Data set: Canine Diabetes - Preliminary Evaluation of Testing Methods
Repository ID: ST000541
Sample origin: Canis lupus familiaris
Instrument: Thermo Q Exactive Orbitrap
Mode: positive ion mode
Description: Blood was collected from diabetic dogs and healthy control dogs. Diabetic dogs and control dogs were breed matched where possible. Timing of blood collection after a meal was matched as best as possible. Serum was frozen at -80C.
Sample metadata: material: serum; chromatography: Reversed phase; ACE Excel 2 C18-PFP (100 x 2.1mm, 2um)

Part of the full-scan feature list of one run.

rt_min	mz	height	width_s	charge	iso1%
9.90	83.5169	2.0e5	8	-	-
9.90	442.3365	2.0e5	6	1	27
9.90	141.1271	1.5e5	6	-	-
9.90	185.0803	1.1e5	3	-	-
9.90	191.1038	8.4e4	15	-	-
9.90	447.2917	8.3e4	5	1	32
9.91	183.1012	1.1e6	3	-	-
9.91	249.1090	8.8e5	3	-	-
9.91	174.0671	8.1e5	3	2	16
9.91	153.5539	3.6e5	3	-	-
9.91	209.1166	2.1e5	3	-	-
9.91	152.0542	1.4e5	3	-	-
9.93	222.1459	3.5e5	9	1	14
9.93	223.1686	3.5e5	5	1	17
9.93	327.2155	2.4e5	6	1	22
9.93	205.1583	1.3e5	5	-	-
9.93	263.1611	9.4e4	4	-	-
9.94	152.0162	8.6e4	7	-	-
9.94	205.0967	8.2e4	2	-	-
9.95	207.1011	6.3e5	3	-	-
9.95	82.5371	3.1e5	9	-	-
9.97	195.1375	2.2e5	3	-	-
9.97	147.0619	9.8e4	6	-	-
9.97	295.1510	9.2e4	4	-	-
9.97	167.5753	9.0e4	2	-	-
9.98	554.2448	9.4e5	5	1	30
9.98	200.1640	6.1e5	9	1	12
9.98	216.1589	3.1e5	4	-	-
9.98	570.2170	1.6e5	5	-	-
9.98	127.1115	1.3e5	6	-	-
9.98	340.1150	1.1e5	5	-	-
9.98	239.1637	8.4e4	4	-	-
9.99	538.2800	9.9e5	5	1	30
9.99	462.2661	8.7e5	4	1	31
9.99	113.0354	1.9e5	12	-	-
9.99	279.1564	1.1e5	4	-	-
9.99	280.1285	1.0e5	5	-	-
10.01	123.0439	9.8e5	3	-	-
10.01	245.0438	9.3e5	3	-	-
10.01	194.0520	6.3e5	3	2	14
10.01	172.0572	5.9e5	4	-	-
10.01	230.1746	5.4e5	3	-	-
10.01	304.1147	4.7e5	3	-	-
10.01	119.0490	4.4e5	3	-	-
10.01	147.0438	4.2e5	3	-	-
10.01	159.5302	3.1e5	3	-	-
10.01	201.5701	2.2e5	4	-	-
10.01	175.5355	2.1e5	4	-	-
10.01	107.0485	2.1e5	3	-	-
10.01	221.0916	2.0e5	5	-	-
10.01	366.0850	1.8e5	3	-	-
10.01	346.0699	1.8e5	3	-	-
10.01	169.1219	1.7e5	36	-	-
10.01	402.1325	1.7e5	3	-	-
10.01	224.1278	1.6e5	3	-	-
10.01	164.0684	1.5e5	4	-	-
10.01	305.0437	1.5e5	3	-	-
10.01	377.0785	1.4e5	3	-	-
10.01	152.5604	1.4e5	3	-	-
10.01	361.1061	1.4e5	3	-	-
10.01	208.0597	1.3e5	3	-	-
10.01	160.5303	1.1e5	3	-	-
10.01	84.0576	9.7e4	5	-	-
10.01	98.0964	9.1e4	3	-	-
10.01	560.2614	8.6e4	5	-	-
10.01	326.0965	8.1e4	3	-	-
10.02	79.0178	2.3e5	13	-	-
10.02	377.1848	2.3e5	2	-	-
10.02	197.1532	8.8e4	13	-	-
10.03	265.0811	4.4e5	4	1	13
10.03	191.1637	9.7e4	2	-	-
10.05	162.0756	1.2e5	6	-	-
10.05	234.1151	1.0e5	3	-	-
10.06	263.1610	2.0e5	4	-	-
10.07	193.1220	5.8e5	5	1	13
10.07	90.5067	3.4e5	4	-	-
10.07	237.1091	2.2e5	3	-	-
10.07	191.1037	9.1e4	12	-	-
10.09	125.0595	3.1e5	4	-	-
10.09	151.1114	1.5e5	28	-	-
10.10	135.1166	5.2e5	3	-	-
10.10	102.0064	2.8e5	17	-	-
10.10	177.1270	1.7e5	3	-	-
10.10	133.1009	1.0e5	5	-	-
10.11	82.5371	3.2e5	11	-	-
10.11	225.1114	1.3e5	4	-	-
10.11	295.1510	1.1e5	4	-	-
10.12	91.5045	1.7e5	8	-	-
10.12	166.0699	1.0e5	2	-	-
10.14	90.5066	3.7e5	3	-	-
10.14	95.0438	2.2e5	9	-	-
10.15	323.1454	1.5e5	12	-	-
10.15	88.5089	9.6e4	19	-	-
10.16	191.1637	1.1e6	3	1	11
10.16	82.0221	5.6e5	20	-	-
10.16	311.1456	2.0e5	3	-	-
10.16	207.1010	1.5e5	3	-	-
10.16	115.1115	1.0e5	3	-	-
10.16	183.1376	1.0e5	9	-	-
10.17	347.2296	4.0e5	3	-	-
10.17	92.5223	3.4e5	34	-	-
10.17	325.2477	2.1e5	2	-	-
10.17	185.5752	1.7e5	3	-	-
10.17	103.5316	9.7e4	63	-	-
10.19	141.1271	8.7e4	9	-	-
10.20	83.5168	2.0e5	23	-	-
10.20	255.9432	8.9e4	30	-	-
10.21	484.3022	9.3e4	3	-	-
10.23	102.0069	3.0e5	12	-	-
10.23	349.2573	1.5e5	3	-	-
10.24	90.5067	4.4e5	12	-	-
10.24	91.5044	1.6e5	6	-	-
10.24	73.5316	1.4e5	16	-	-
10.25	95.0438	2.8e5	7	-	-
10.27	70.0125	7.0e5	101	-	-
10.27	484.3019	9.3e4	2	-	-
10.27	295.1511	9.0e4	4	-	-
10.28	82.5371	3.0e5	8	-	-
10.29	221.0914	1.9e5	3	-	-
10.29	239.1633	1.2e5	4	-	-
10.29	77.9985	1.1e5	6	-	-
10.29	279.1564	8.9e4	4	-	-
10.33	317.2102	5.2e5	3	-	-
10.33	388.2684	3.9e5	3	-	-
10.33	170.0596	3.3e5	3	-	-
10.33	393.2236	3.0e5	3	-	-
10.33	225.6111	2.3e5	2	-	-
10.33	79.0178	2.1e5	58	-	-
10.33	311.1456	1.7e5	10	-	-
10.33	175.0517	1.6e5	3	-	-
10.33	209.1166	1.3e5	4	-	-
10.33	309.2050	1.3e5	3	-	-
10.33	234.1457	1.1e5	3	-	-
10.33	171.1376	1.0e5	7	-	-
10.33	212.1639	9.7e4	3	-	-
10.34	500.3783	2.3e5	6	1	30
10.34	227.1271	1.1e5	4	-	-
10.36	208.0389	4.7e5	303	-	-
10.37	102.0607	3.1e5	26	-	-
10.37	312.2159	2.7e5	3	-	-
10.37	372.1256	9.1e4	6	-	-
10.38	291.2158	2.1e5	5	1	17
10.38	387.2728	1.8e5	2	-	-
10.38	313.1976	1.6e5	5	1	18
10.38	186.0184	1.6e5	83	-	-
10.38	308.2422	1.5e5	6	-	-
10.38	427.2658	1.5e5	3	-	-
10.40	288.2162	3.4e5	3	-	-
10.41	82.0221	5.1e5	6	-	-
10.41	73.5316	1.3e5	9	-	-
10.44	123.0802	2.4e5	5	-	-
10.44	181.1220	1.5e5	4	-	-
10.44	250.1430	1.3e5	3	-	-
10.44	369.1877	1.3e5	4	-	-
10.44	169.0751	1.2e5	3	-	-
10.44	144.1380	8.9e4	3	-	-
10.44	199.1324	8.8e4	4	-	-
10.45	143.1063	1.6e5	5	-	-
10.45	520.2786	1.4e5	3	-	-
10.46	427.2657	7.2e5	4	1	24
10.46	405.2837	5.2e5	3	-	-
10.46	242.6322	3.0e5	3	2	30
10.46	387.2731	2.2e5	5	-	-
10.46	422.3103	1.5e5	3	-	-
10.46	222.1188	9.7e4	2	-	-
10.48	177.0780	2.0e5	3	-	-
10.49	255.1219	3.1e5	3	-	-
10.49	155.1063	2.7e5	7	1	9
10.49	213.1479	1.3e5	6	-	-
10.49	77.9985	1.2e5	51	-	-
10.49	237.1102	1.1e5	6	-	-
10.49	167.5751	9.7e4	3	-	-
10.50	89.5066	1.1e6	20	-	-
10.50	82.0220	5.2e5	5	-	-
10.50	82.5371	2.7e5	9	-	-
10.50	130.5088	9.4e4	62	-	-
10.51	123.0488	9.2e5	222	-	-
10.51	89.0081	1.4e5	34	-	-
10.53	90.5067	4.8e5	11	-	-
10.53	102.0612	2.8e5	11	-	-
10.53	289.1537	1.1e5	3	-	-
10.53	136.0213	8.1e4	11	-	-
10.54	266.1719	7.5e5	3	-	-
10.54	182.5986	2.3e5	3	2	40
10.54	91.5045	1.9e5	19	-	-
10.55	130.0649	8.1e5	3	1	10
10.55	188.0700	1.9e5	3	-	-
10.55	172.0753	1.7e5	3	-	-
10.57	73.5316	1.2e5	9	-	-
10.58	242.6321	2.4e5	4	-	-
10.59	90.5067	5.1e5	4	-	-
10.59	387.2729	3.4e5	4	1	25
10.59	405.2837	3.1e5	4	-	-
10.59	422.3103	2.2e5	3	-	-
10.59	83.5168	1.6e5	6	-	-
10.59	323.1455	1.6e5	5	-	-
10.59	235.1298	1.5e5	5	-	-
10.59	230.1743	1.3e5	4	-	-
10.59	213.1479	1.2e5	5	-	-
10.59	195.1374	9.5e4	9	-	-
10.61	209.1531	1.6e5	4	-	-
10.62	95.0438	2.5e5	6	-	-
10.63	124.5435	2.3e5	210	-	-
10.63	347.2208	1.3e5	3	-	-
10.65	260.2212	2.0e5	3	-	-
10.65	155.1427	1.6e5	14	-	-
10.65	601.1876	1.3e5	2	-	-
10.66	464.2818	7.0e5	5	1	32
10.66	482.2925	4.7e5	5	1	31
10.66	517.3297	3.3e5	4	1	31
10.66	522.2848	1.9e5	5	1	32
10.66	538.2497	1.7e5	4	1	30
10.66	215.1272	9.6e4	4	-	-
10.67	237.0863	9.6e5	3	-	-
10.67	500.3030	3.1e5	6	1	31
10.67	199.1799	2.8e5	4	-	-
10.67	214.1795	2.7e5	13	1	15
10.67	256.1072	2.0e5	3	-	-
10.67	180.5283	8.1e4	3	-	-
10.68	167.0699	1.1e5	4	-	-
10.70	277.1427	1.1e6	3	1	16
10.70	210.1847	3.7e5	3	-	-
10.70	82.5371	3.0e5	13	-	-
10.70	236.1615	2.7e5	14	-	-
10.70	208.0800	2.5e5	3	-	-
10.70	295.1526	2.0e5	3	-	-
10.72	218.1535	2.4e5	4	-	-
10.72	558.4202	2.3e5	5	1	31
10.72	83.5168	1.7e5	4	-	-
10.72	73.5316	1.6e5	10	-	-
10.72	139.0750	8.2e4	15	-	-
10.74	92.5223	2.8e5	22	-	-
10.74	398.3104	1.3e5	6	-	-
10.74	442.3367	1.1e5	10	-	-
10.75	335.2206	5.0e5	4	1	26
10.75	353.2314	4.9e5	3	1	23
10.75	216.6061	1.9e5	3	2	36
10.75	246.1243	9.7e4	4	-	-
10.75	156.0417	9.5e4	39	-	-
10.76	211.0958	2.2e5	3	-	-
10.76	317.2103	1.6e5	4	-	-
10.76	311.1455	1.0e5	3	-	-
10.79	97.0760	2.2e5	124	-	-
10.79	83.5168	1.9e5	6	-	-
10.79	89.0081	1.6e5	11	-	-
10.79	327.1404	1.2e5	3	-	-
10.80	82.0220	4.5e5	5	-	-
10.80	482.2926	3.3e5	5	1	33
10.80	464.2816	2.5e5	5	1	31
10.80	522.2852	2.3e5	5	1	29
10.80	225.1113	2.1e5	3	-	-
10.80	538.2500	1.9e5	5	1	31
10.80	517.3298	1.7e5	6	1	33
10.83	90.5067	6.1e5	15	-	-
10.83	99.0138	1.6e5	135	-	-
10.84	89.5066	9.0e5	20	-	-
10.86	187.1259	3.8e5	4	-	-
10.86	427.2657	1.0e5	5	-	-
10.86	225.9986	1.0e5	3	-	-
10.87	112.0755	5.5e5	3	-	-
10.87	148.5492	4.4e5	3	-	-
10.87	84.0637	4.0e5	63	-	-
10.87	147.5695	3.7e5	3	-	-
10.87	86.0963	3.5e5	3	-	-
10.87	199.1072	3.2e5	3	-	-
10.87	352.1534	2.2e5	3	-	-
10.87	127.0563	2.1e5	3	-	-
10.87	358.2576	1.9e5	3	-	-
10.87	276.1175	1.7e5	3	-	-
10.87	296.0912	1.6e5	3	-	-
10.87	311.1269	1.6e5	4	-	-
10.87	106.0412	1.5e5	3	-	-
10.87	136.0616	1.4e5	3	-	-
10.87	157.5546	1.3e5	3	-	-
10.87	255.0644	1.3e5	3	-	-
10.87	155.0537	1.2e5	3	-	-
10.87	134.5404	1.2e5	3	-	-
10.87	339.1407	9.6e4	9	-	-
10.87	317.1486	9.1e4	3	-	-
10.88	467.0938	2.0e5	4	1	22
10.88	202.2160	1.3e5	3	-	-
10.88	314.2316	1.2e5	3	-	-
10.88	369.1877	8.5e4	4	-	-
10.89	209.1166	9.9e4	4	-	-
10.91	90.5067	6.2e5	4	-	-
10.91	261.1090	2.9e5	5	1	16
10.91	102.0062	2.8e5	4	-	-
10.91	82.5371	2.7e5	18	-	-
10.92	269.1376	7.3e5	3	-	-
10.92	195.0726	1.0e5	3	-	-
10.93	102.0626	2.1e5	4	-	-
10.93	83.5168	1.8e5	6	-	-
10.93	139.1115	1.2e5	8	-	-
10.93	131.5523	9.8e4	166	-	-
10.94	353.2290	1.0e6	3	1	17
10.94	205.6137	6.9e5	3	2	23
10.94	313.2364	5.9e5	3	-	-
10.94	275.6437	4.1e5	6	-	-
10.94	348.2736	2.1e5	3	-	-
10.94	534.3161	1.4e5	3	-	-
10.94	296.1571	1.3e5	6	2	36
10.94	163.1113	1.0e5	3	-	-
10.94	183.1376	8.3e4	5	-	-
10.96	210.1120	1.7e5	3	-	-
10.96	73.5316	1.4e5	14	-	-
10.97	82.0221	4.6e5	6	-	-
10.97	102.0066	2.6e5	20	-	-
10.97	92.5223	2.5e5	50	-	-
10.97	366.2841	1.7e5	5	1	28
10.97	371.2398	9.0e4	6	-	-
10.98	276.1454	1.1e5	5	-	-
11.00	90.5067	7.7e5	6	-	-
11.00	104.1067	7.5e5	6	1	5
11.00	253.1041	1.3e5	4	-	-
11.01	91.5044	3.1e5	32	-	-
11.01	95.0438	2.6e5	47	-	-
11.01	89.0081	1.9e5	10	-	-
11.01	223.1145	1.2e5	6	-	-
11.03	163.0750	1.0e5	5	-	-
11.04	261.1091	6.9e5	4	1	16
11.04	88.0757	2.5e5	196	-	-
11.04	239.1271	1.7e5	4	-	-
11.05	222.1190	2.8e5	5	2	20
11.05	102.1411	8.7e4	6	-	-
11.05	163.0387	8.7e4	3	-	-
11.07	205.6138	9.0e5	3	2	21
11.07	313.2365	8.9e5	3	-	-
11.07	295.2260	6.9e5	3	1	21
11.07	405.2837	6.0e5	5	1	28
11.07	348.2736	3.6e5	3	-	-
11.07	327.1406	3.4e5	3	1	18
11.07	185.1161	1.7e5	5	-	-
11.07	251.1634	1.7e5	3	-	-
11.07	213.5999	1.7e5	3	-	-
11.07	235.1134	1.6e5	3	-	-
11.07	102.0636	1.5e5	5	-	-
11.07	387.2731	1.4e5	10	1	29
11.07	385.1827	1.2e5	3	-	-
11.07	322.1854	9.5e4	3	-	-
11.07	286.9574	8.4e4	3	-	-
11.08	195.1740	2.4e5	3	-	-
11.08	199.1689	1.3e5	5	-	-
11.08	177.1634	1.1e5	3	-	-
11.08	544.4055	1.1e5	12	-	-
11.08	293.1716	9.8e4	5	-	-
11.08	90.5037	9.1e4	10	-	-
11.09	616.4624	1.9e5	5	1	33
11.13	90.5067	8.5e5	8	-	-
11.13	500.3789	1.4e5	11	1	30
11.14	253.0813	6.5e5	4	-	-
11.14	91.5044	3.3e5	4	-	-
11.14	209.0916	3.1e5	3	-	-
11.14	89.0081	2.1e5	9	-	-
11.14	311.1456	1.2e5	4	-	-
11.14	172.1692	9.6e4	3	-	-
11.14	223.0631	9.0e4	4	-	-
11.16	82.0221	4.3e5	14	-	-
11.16	102.0607	2.6e5	31	-	-
11.16	181.0404	2.5e5	4	-	-
11.16	166.0972	1.9e5	82	-	-
11.17	134.0445	4.3e5	3	-	-
11.17	196.0965	3.1e5	3	-	-
11.17	456.3525	2.2e5	8	1	26
11.17	157.1221	1.9e5	8	-	-
11.18	90.5067	8.4e5	3	-	-
11.19	74.0601	1.1e6	270	-	-
11.19	155.1063	2.1e5	5	-	-
11.21	193.9732	1.8e5	83	-	-
11.21	183.1376	1.3e5	8	-	-
11.22	245.1166	4.0e5	3	-	-
11.22	91.5044	3.3e5	8	-	-
11.22	412.3258	1.9e5	8	-	-
11.22	420.3058	1.2e5	10	2	39
11.22	159.0914	1.1e5	4	-	-
11.23	79.0178	1.5e5	21	-	-
11.23	442.3182	1.0e5	8	-	-
11.23	90.0084	8.9e4	20	-	-
11.26	215.1638	3.8e5	3	-	-
11.26	197.1531	1.7e5	5	-	-
11.26	230.2014	1.3e5	17	-	-
11.26	168.0855	1.3e5	3	-	-
11.28	97.0760	2.3e5	22	-	-
11.30	268.1876	4.5e5	15	-	-
11.30	134.0445	4.2e5	4	-	-
11.30	263.1634	1.6e5	3	-	-
11.30	398.2921	9.1e4	12	2	48
11.31	211.1688	2.4e5	18	1	14
11.31	266.1510	2.3e5	15	1	21
11.31	89.0081	2.2e5	6	-	-
11.31	193.1584	1.8e5	17	1	17
11.31	229.1795	9.0e4	18	-	-
11.32	174.6012	3.9e5	13	2	23
11.32	690.4989	9.8e4	11	1	35
11.35	175.1477	9.0e4	16	-	-
11.36	82.0221	4.0e5	69	-	-
11.36	225.1955	3.1e5	3	-	-
11.37	331.2469	2.5e5	4	1	21
11.37	646.4740	1.3e5	11	-	-
11.37	515.3658	1.2e5	10	2	40
11.39	261.1379	1.1e6	3	1	20
